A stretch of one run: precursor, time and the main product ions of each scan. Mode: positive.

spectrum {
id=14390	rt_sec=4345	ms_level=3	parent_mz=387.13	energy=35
#m/z | I
119.2097 | 29
127.1277 | 93
233.1706 | 413
245.1139 | 239
263.0891 | 773
265.0325 | 292
281.1596 | 1000
369.1627 | 56
}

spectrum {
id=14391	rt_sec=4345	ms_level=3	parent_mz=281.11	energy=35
#m/z | I
96.8105 | 45
98.9408 | 61
118.9435 | 20
144.8517 | 105
233.2079 | 31
263.0330 | 1000
}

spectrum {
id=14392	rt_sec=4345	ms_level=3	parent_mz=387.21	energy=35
#m/z | I
118.9163 | 189
126.9506 | 232
145.2277 | 149
202.3988 | 51
214.5192 | 159
263.1168 | 697
265.2434 | 298
281.1273 | 1000
283.2551 | 138
369.2768 | 449
}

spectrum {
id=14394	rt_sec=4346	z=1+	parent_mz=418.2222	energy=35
#m/z | I
267.0192 | 25
281.1228 | 65
369.1508 | 40
387.1739 | 1000
}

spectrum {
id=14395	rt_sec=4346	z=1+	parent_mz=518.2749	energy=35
#m/z | I
154.1195 | 20
257.0024 | 21
265.1216 | 37
267.0180 | 42
280.8533 | 72
343.1349 | 24
369.1568 | 72
387.1834 | 1000
}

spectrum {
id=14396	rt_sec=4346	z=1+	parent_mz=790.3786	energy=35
#m/z | I
379.0379 | 481
593.7406 | 507
626.3960 | 381
670.5477 | 544
714.0308 | 1000
752.1227 | 715
759.6900 | 760
760.3842 | 599
767.8920 | 470
773.2395 | 378
}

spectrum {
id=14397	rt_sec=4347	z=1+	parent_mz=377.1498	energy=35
#m/z | I
331.1554 | 1000
333.2106 | 26
}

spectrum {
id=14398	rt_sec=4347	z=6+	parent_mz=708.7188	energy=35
#m/z | I
692.3311 | 1000
781.4503 | 789
795.5598 | 719
798.2723 | 906
801.4986 | 710
951.9675 | 597
976.8654 | 874
1001.4075 | 819
1982.5461 | 816
1991.2333 | 873
}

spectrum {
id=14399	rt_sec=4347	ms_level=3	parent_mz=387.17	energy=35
#m/z | I
127.0317 | 333
136.7964 | 214
145.0794 | 403
154.9442 | 214
229.5578 | 321
233.0854 | 1000
244.9353 | 413
263.3077 | 910
265.2010 | 473
281.2359 | 946
}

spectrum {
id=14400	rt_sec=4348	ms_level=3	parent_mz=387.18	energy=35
#m/z | I
118.9242 | 46
144.9244 | 124
202.9916 | 43
223.1116 | 67
232.9685 | 149
262.9363 | 276
263.5625 | 102
265.2417 | 97
281.2216 | 1000
359.3639 | 37
}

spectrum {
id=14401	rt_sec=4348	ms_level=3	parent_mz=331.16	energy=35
#m/z | I
239.0704 | 971
240.0068 | 27
245.2271 | 24
270.1093 | 21
285.2049 | 30
287.3058 | 88
313.2081 | 1000
}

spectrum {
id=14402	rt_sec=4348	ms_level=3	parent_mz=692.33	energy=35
#m/z | I
473.4700 | 390
501.1638 | 230
567.1026 | 347
587.3240 | 378
623.3067 | 722
639.3893 | 402
646.1592 | 491
657.6111 | 1000
664.6018 | 797
672.1725 | 476
}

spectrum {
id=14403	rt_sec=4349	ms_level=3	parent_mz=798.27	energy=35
#m/z | I
612.7330 | 1000
751.8925 | 215
}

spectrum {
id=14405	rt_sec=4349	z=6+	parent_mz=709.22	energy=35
#m/z | I
692.2435 | 833
781.4006 | 1000
795.7195 | 691
798.5494 | 594
976.1915 | 728
977.1712 | 702
1892.0222 | 550
1935.3322 | 656
1981.5192 | 900
1993.1537 | 660
}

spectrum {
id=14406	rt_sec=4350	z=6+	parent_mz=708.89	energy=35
#m/z | I
692.2737 | 347
781.5786 | 473
798.2891 | 437
802.0745 | 442
976.6303 | 626
1954.5911 | 340
1971.9484 | 860
1976.3251 | 302
1988.1819 | 1000
1995.9037 | 308
}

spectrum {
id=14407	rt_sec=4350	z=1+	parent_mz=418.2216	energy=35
#m/z | I
263.0053 | 21
267.0050 | 39
281.1224 | 55
369.1803 | 31
387.2078 | 1000
}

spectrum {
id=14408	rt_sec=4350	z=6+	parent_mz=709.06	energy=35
#m/z | I
761.6163 | 641
781.9374 | 688
795.2595 | 1000
797.9623 | 607
801.7868 | 943
951.8677 | 627
1923.5026 | 576
1958.7834 | 782
1968.3339 | 796
1972.0139 | 721
}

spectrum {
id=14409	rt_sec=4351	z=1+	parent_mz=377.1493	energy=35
#m/z | I
331.1420 | 1000
333.3105 | 29
}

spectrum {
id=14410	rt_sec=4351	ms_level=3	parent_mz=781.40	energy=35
#m/z | I
505.3384 | 308
598.6484 | 238
661.5508 | 416
689.7936 | 732
747.2532 | 557
755.9432 | 317
757.9067 | 680
761.7200 | 911
766.9362 | 1000
}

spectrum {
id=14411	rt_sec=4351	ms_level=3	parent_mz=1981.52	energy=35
#m/z | I
1885.0603 | 411
1910.7712 | 792
1915.3733 | 732
1919.2986 | 418
1928.8843 | 538
1944.3311 | 523
1951.5757 | 447
1961.9473 | 900
1969.6907 | 1000
1978.4402 | 739
}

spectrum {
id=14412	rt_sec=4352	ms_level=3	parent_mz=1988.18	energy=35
#m/z | I
1823.2021 | 168
1909.6980 | 234
1931.9021 | 1000
1967.4500 | 352
1978.8640 | 526
1980.4551 | 803
1982.3428 | 337
1983.0630 | 411
1984.0676 | 743
1986.5022 | 286
}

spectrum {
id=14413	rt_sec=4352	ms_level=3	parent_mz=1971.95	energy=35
#m/z | I
1894.4114 | 126
1928.5500 | 560
1932.2476 | 1000
1947.3689 | 211
1950.3665 | 351
1955.3591 | 207
1962.2588 | 229
1964.8521 | 223
1966.3630 | 658
1970.1394 | 389
}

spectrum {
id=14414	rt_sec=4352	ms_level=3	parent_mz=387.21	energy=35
#m/z | I
127.0369 | 161
144.8888 | 63
226.8827 | 44
232.8964 | 69
245.1275 | 155
262.9595 | 548
265.1732 | 242
280.9665 | 1000
369.2575 | 100
376.7650 | 32
}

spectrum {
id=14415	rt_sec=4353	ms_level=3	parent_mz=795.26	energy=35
#m/z | I
424.9727 | 41
606.0062 | 124
652.6115 | 310
671.5089 | 263
674.4744 | 121
680.1496 | 138
755.9958 | 442
764.2329 | 818
775.7166 | 41
784.8032 | 1000
}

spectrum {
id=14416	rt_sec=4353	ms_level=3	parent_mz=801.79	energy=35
#m/z | I
446.2458 | 77
472.7961 | 40
655.7669 | 81
709.0867 | 528
724.3500 | 159
777.5791 | 1000
}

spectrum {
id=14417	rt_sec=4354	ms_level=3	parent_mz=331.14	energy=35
#m/z | I
239.1230 | 1000
240.0862 | 45
287.2930 | 184
313.1479 | 730
314.1789 | 29
}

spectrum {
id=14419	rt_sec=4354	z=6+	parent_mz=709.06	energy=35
#m/z | I
761.4523 | 105
781.4082 | 230
795.2718 | 153
798.2859 | 118
801.6586 | 145
976.7360 | 227
1001.5009 | 120
1946.9358 | 99
1978.2478 | 1000
1997.7517 | 676
}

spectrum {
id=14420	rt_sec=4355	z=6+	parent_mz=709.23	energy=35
#m/z | I
802.1199 | 625
1900.0632 | 872
1924.6337 | 319
1936.2692 | 372
1973.0608 | 1000
1974.7074 | 672
1976.7986 | 299
1980.7682 | 375
1995.4664 | 743
1997.8372 | 318
}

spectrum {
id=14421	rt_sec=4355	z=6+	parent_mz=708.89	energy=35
#m/z | I
781.3456 | 251
795.4110 | 205
801.7699 | 257
976.6624 | 223
1938.0839 | 1000
1945.3137 | 218
1946.1272 | 207
1991.2517 | 264
1993.3129 | 186
1999.8259 | 249
}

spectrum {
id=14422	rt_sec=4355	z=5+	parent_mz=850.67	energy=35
#m/z | I
951.8930 | 490
976.6417 | 897
996.9724 | 162
1001.3765 | 1000
1002.4104 | 227
1912.5031 | 146
1966.0941 | 444
1976.8367 | 493
1982.2999 | 213
1997.9250 | 182
}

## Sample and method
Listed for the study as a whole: food metagenome, blank sample
Mass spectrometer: LTQ-FT (Thermo Fisher Scientific)
Sample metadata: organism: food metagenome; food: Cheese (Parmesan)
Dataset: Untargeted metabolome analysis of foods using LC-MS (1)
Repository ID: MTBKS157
